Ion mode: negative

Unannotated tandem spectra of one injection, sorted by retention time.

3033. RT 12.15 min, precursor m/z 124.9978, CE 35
very strong at m/z 124.998.
weak at m/z 87.028.

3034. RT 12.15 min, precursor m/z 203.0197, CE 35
very strong at m/z 176.009.
strong at m/z 121.003 133.003.
medium at m/z 77.013 105.008 148.998.
weak at m/z 89.013 132.019 148.014 160.014 177.012.

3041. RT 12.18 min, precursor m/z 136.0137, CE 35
very strong at m/z 65.997 136.014.
strong at m/z 65.013 109.940.
medium at m/z 93.008.
weak at m/z 109.003.

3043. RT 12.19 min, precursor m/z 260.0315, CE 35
very strong at m/z 190.014.
strong at m/z 217.026.
weak at m/z 206.010 260.032.

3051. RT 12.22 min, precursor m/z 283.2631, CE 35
very strong at m/z 283.263.
weak at m/z 190.014 229.025 256.037.

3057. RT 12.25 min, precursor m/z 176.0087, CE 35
very strong at m/z 121.003 176.009.
strong at m/z 77.013.
medium at m/z 148.998.
weak at m/z 65.997 78.957 90.008 105.008 105.992 122.006 133.003 149.982.

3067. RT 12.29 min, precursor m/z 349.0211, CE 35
very strong at m/z 165.019.
medium at m/z 266.021 293.032 294.015 321.026 349.020.
weak at m/z 157.014 190.014 206.010.

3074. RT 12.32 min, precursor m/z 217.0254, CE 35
very strong at m/z 190.014.
medium at m/z 217.026.
weak at m/z 96.968.

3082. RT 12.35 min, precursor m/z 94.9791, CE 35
very strong at m/z 76.969 94.979.

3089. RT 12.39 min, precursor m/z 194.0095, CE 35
very strong at m/z 65.997 194.009.
strong at m/z 102.008.
weak at m/z 118.003 128.011 142.003 166.014.

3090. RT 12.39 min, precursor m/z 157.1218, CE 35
very strong at m/z 157.122.
strong at m/z 102.008.
weak at m/z 59.012 65.013 73.028 83.012 87.043 90.970 97.064 113.059 113.096 129.054 130.003 139.075.

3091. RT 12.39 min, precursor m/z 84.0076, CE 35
very strong at m/z 84.008.
medium at m/z 55.288 60.728 61.769 68.374 69.257.

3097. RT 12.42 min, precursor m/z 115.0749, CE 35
very strong at m/z 115.075.
strong at m/z 71.049.
weak at m/z 59.012 69.033 71.012 72.044 72.052 73.028 74.023 74.992 87.055 89.013 97.028 98.023.

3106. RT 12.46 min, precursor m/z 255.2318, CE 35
very strong at m/z 255.232.
weak at m/z 87.007 211.133.

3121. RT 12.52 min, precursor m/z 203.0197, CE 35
very strong at m/z 176.009.
strong at m/z 121.003 133.003.
medium at m/z 77.013 105.008 148.998.
weak at m/z 89.013 132.019 148.014 160.014.

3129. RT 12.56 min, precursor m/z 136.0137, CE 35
very strong at m/z 65.997 136.014.
strong at m/z 65.013 109.940.
medium at m/z 93.008.
weak at m/z 109.003.

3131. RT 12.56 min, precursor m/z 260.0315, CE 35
very strong at m/z 190.014.
strong at m/z 217.026.
weak at m/z 206.009 260.032.

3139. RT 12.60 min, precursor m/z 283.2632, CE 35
very strong at m/z 283.263.
weak at m/z 135.943 190.014 218.011 229.025 256.037.

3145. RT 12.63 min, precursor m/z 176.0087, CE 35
very strong at m/z 121.003 176.009.
strong at m/z 77.013.
medium at m/z 148.998.
weak at m/z 65.997 78.957 90.008 105.008 105.992 122.006 133.003 149.982.

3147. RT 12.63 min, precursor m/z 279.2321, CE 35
very strong at m/z 279.232.
medium at m/z 236.020.
weak at m/z 78.957 90.859 179.022 180.030 206.011 208.027 209.009 234.004 252.016.

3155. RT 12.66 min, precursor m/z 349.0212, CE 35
very strong at m/z 165.019.
medium at m/z 266.021 293.032 294.016 349.020.
weak at m/z 157.014 190.014 206.010 321.026.

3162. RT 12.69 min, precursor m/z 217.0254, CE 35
very strong at m/z 190.014.
medium at m/z 217.025.
weak at m/z 96.968 191.018.

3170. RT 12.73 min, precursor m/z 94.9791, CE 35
very strong at m/z 76.969.
strong at m/z 94.979.

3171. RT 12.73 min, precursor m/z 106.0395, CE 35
very strong at m/z 106.040.
medium at m/z 65.013.
weak at m/z 63.961 64.018 66.908 67.088 78.984.

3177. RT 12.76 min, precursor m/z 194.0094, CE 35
very strong at m/z 65.997 194.009.
strong at m/z 102.008.
weak at m/z 118.004 142.003 164.012 166.014.

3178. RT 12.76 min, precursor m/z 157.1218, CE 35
very strong at m/z 157.122.
strong at m/z 102.008.
weak at m/z 59.012 65.013 78.957 83.012 87.044 90.970 97.064 113.059 113.096 129.054 130.003 139.075.

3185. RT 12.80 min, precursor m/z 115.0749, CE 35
very strong at m/z 115.075.
strong at m/z 71.049.
weak at m/z 59.012 69.033 71.012 72.044 72.052 73.028 73.039 74.023 74.992 78.965 87.055 89.013 96.977 97.028 97.039 98.023.

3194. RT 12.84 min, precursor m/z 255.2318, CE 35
very strong at m/z 255.232.
weak at m/z 87.007.

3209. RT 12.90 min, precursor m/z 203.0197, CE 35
very strong at m/z 176.009.
strong at m/z 121.003 133.003.
medium at m/z 77.013 105.008 148.998.
weak at m/z 65.997 89.013 132.018 148.014 160.014 177.013.

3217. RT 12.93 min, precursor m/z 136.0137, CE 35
very strong at m/z 65.997 136.014.
strong at m/z 65.013 109.940.
medium at m/z 93.008.
weak at m/z 67.000 109.003.

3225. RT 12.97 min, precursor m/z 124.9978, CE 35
very strong at m/z 124.998.
weak at m/z 59.944 81.008 87.911.

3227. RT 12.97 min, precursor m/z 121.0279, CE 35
very strong at m/z 121.028.
medium at m/z 65.997.
weak at m/z 59.012 60.926 63.999 66.033 67.101 71.032 76.038 79.956 93.033 94.028 94.992.

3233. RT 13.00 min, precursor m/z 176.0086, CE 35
very strong at m/z 121.003 176.009.
strong at m/z 77.013.
medium at m/z 148.998.
weak at m/z 65.997 78.957 90.008 105.008 105.992 121.987 122.006 133.003 149.982.

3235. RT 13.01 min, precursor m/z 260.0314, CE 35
very strong at m/z 190.014.
strong at m/z 217.025.
weak at m/z 206.010 260.032.

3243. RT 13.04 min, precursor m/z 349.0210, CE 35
very strong at m/z 165.019.
medium at m/z 266.021 293.032 294.016 321.026 349.020.
weak at m/z 157.014 190.014 206.010.

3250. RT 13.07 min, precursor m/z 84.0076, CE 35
very strong at m/z 84.007.
medium at m/z 60.324 63.390 77.372.

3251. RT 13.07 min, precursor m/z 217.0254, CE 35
very strong at m/z 190.014.
medium at m/z 217.026.
weak at m/z 96.968 191.018 198.904.

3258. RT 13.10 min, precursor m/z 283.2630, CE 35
very strong at m/z 283.263.
weak at m/z 135.943 190.014 239.202 256.037.

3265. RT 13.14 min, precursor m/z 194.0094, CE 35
very strong at m/z 65.997 194.009.
strong at m/z 102.008.
weak at m/z 142.003 166.015.

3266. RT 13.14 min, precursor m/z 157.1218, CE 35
very strong at m/z 157.122.
medium at m/z 102.008.
weak at m/z 59.012 65.013 73.028 78.957 83.012 87.043 90.970 97.065 111.080 113.059 113.096 129.054 130.003 139.075.

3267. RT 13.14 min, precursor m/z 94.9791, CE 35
very strong at m/z 76.969.
strong at m/z 94.979.

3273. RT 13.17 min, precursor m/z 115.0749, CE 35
very strong at m/z 115.075.
strong at m/z 71.049.
weak at m/z 59.012 71.012 72.044 72.052 73.039 74.023 74.992 87.055 89.013 97.028 97.039 97.930 98.023.

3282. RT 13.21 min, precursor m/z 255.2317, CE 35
very strong at m/z 255.232.
weak at m/z 255.287.

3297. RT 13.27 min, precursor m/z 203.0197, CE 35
very strong at m/z 176.009.
strong at m/z 121.003 133.003.
medium at m/z 77.013 105.008 148.998.
weak at m/z 65.997 89.013 132.019 148.014 160.014 177.013.

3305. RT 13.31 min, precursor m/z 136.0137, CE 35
very strong at m/z 65.997 136.014.
strong at m/z 65.013.
medium at m/z 93.008 109.940.
weak at m/z 78.957 109.003.

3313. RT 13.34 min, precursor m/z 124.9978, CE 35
very strong at m/z 124.998.
weak at m/z 81.008 81.033.

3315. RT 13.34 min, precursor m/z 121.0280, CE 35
very strong at m/z 121.028.
medium at m/z 65.997 94.992.
weak at m/z 76.038 93.033 94.028 108.020.

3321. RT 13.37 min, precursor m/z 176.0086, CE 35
very strong at m/z 121.003 176.009.
strong at m/z 77.013.
medium at m/z 148.998.
weak at m/z 65.997 78.958 90.008 105.008 105.992 122.006 133.003 149.982 167.992.

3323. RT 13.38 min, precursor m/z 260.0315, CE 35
very strong at m/z 190.014.
strong at m/z 217.026.
weak at m/z 206.009 260.032.

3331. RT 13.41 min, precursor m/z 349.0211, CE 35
very strong at m/z 165.019.
medium at m/z 266.021 293.032 294.015 321.026 349.020.
weak at m/z 157.014 190.014 206.009.

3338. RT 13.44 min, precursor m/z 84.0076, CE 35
very strong at m/z 84.007.
strong at m/z 55.854 70.167.

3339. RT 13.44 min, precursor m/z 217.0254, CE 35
very strong at m/z 190.014.
medium at m/z 217.026.
weak at m/z 96.968 191.018.

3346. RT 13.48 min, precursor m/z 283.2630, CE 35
very strong at m/z 283.263.
weak at m/z 190.014 217.026 229.026 239.201 256.037 265.181.

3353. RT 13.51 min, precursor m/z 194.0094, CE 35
very strong at m/z 65.997 194.009.
strong at m/z 102.008.
weak at m/z 142.003 164.011 166.015.

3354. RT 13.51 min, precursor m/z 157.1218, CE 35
very strong at m/z 157.122.
medium at m/z 102.008.
weak at m/z 65.013 73.028 83.012 87.043 90.970 97.064 113.059 113.095 130.003 139.075.

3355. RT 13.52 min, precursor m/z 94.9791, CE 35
very strong at m/z 76.969 94.979.

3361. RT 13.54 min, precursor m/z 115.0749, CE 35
very strong at m/z 115.075.
strong at m/z 71.049.
weak at m/z 59.012 71.012 72.044 72.052 73.028 73.039 74.023 74.992 87.055 88.039 89.013 97.028 97.039 98.023 99.007.

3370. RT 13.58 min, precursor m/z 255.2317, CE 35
very strong at m/z 255.232.
weak at m/z 254.918 255.203 255.289.

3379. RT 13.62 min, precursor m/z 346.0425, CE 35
very strong at m/z 276.026.
strong at m/z 206.009.
medium at m/z 190.014 319.031.
weak at m/z 78.958 96.968 179.022 180.030 205.025 260.032 286.011.

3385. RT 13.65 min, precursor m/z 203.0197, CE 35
very strong at m/z 176.009.
strong at m/z 121.003 133.003.
medium at m/z 77.013 105.008 148.998.
weak at m/z 65.997 89.013 132.019 148.014 160.014 177.013.

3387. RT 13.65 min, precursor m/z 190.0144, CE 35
very strong at m/z 190.014.
medium at m/z 111.007.
weak at m/z 52.017 57.033 61.919 65.997 85.028 87.007 114.008 121.002 129.018 136.013 136.998 146.022 164.009 178.125.

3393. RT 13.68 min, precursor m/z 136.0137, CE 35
very strong at m/z 65.997 136.014.
strong at m/z 65.013.
medium at m/z 93.008 109.940.
weak at m/z 109.003.

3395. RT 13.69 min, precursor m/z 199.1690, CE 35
very strong at m/z 199.169.
strong at m/z 181.998.
medium at m/z 155.106.
weak at m/z 65.997 73.028 78.957 101.013 102.008 111.080 112.002 117.008 126.008 128.024 137.095 154.003 154.959 156.030 157.014 172.013 172.026 173.010 183.001.
